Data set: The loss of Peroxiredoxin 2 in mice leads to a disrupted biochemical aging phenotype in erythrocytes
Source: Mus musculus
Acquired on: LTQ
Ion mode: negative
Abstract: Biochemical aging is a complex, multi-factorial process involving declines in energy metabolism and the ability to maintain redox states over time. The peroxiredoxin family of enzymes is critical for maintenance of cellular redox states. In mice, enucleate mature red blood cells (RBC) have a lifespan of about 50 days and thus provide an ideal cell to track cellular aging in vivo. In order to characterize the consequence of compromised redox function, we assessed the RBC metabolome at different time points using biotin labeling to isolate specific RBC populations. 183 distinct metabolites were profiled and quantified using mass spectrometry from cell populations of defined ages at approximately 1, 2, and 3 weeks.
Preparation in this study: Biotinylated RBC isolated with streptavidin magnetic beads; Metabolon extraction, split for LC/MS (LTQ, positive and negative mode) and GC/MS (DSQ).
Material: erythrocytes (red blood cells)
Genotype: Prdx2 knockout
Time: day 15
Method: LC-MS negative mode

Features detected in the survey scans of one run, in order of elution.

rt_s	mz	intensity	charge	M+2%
297	357.0	1.3e3	-	-
297	524.9	1.3e3	-	-
297	723.2	1.2e3	-	-
297	433.9	1.2e3	-	-
297	426.9	1.2e3	-	-
297	580.2	1.2e3	-	-
297	396.5	1.2e3	-	-
297	818.2	1.2e3	-	-
297	570.0	2.3e3	-	-
297	403.2	2.2e3	-	-
297	357.7	2.1e3	-	-
297	605.8	1.8e3	1	-
297	536.1	1.5e3	1	-
297	518.0	1.4e3	-	-
297	481.6	1.1e3	-	-
297	548.4	9.9e2	-	-
298	311.1	1.1e4	-	-
298	360.2	3.1e3	-	-
298	272.3	1.3e3	-	-
298	622.5	1.3e3	-	-
298	663.0	1.1e3	-	-
298	458.6	1.5e3	-	-
298	429.1	1.5e3	-	-
298	518.7	1.1e3	-	-
298	302.7	1.1e3	-	-
299	387.9	1.8e3	-	-
299	371.4	1.3e3	-	-
299	370.4	1.2e3	-	-
299	336.8	1.2e3	-	-
299	290.2	1.1e3	-	-
299	425.5	1.0e3	-	-
299	861.5	9.1e2	-	-
299	456.3	4.5e3	-	-
299	420.2	2.0e3	-	-
299	694.1	1.1e3	-	-
300	295.4	1.4e3	-	-
300	403.9	1.1e3	-	-
301	449.2	5.0e3	1	-
301	653.1	3.1e3	-	-
301	631.1	2.2e3	-	-
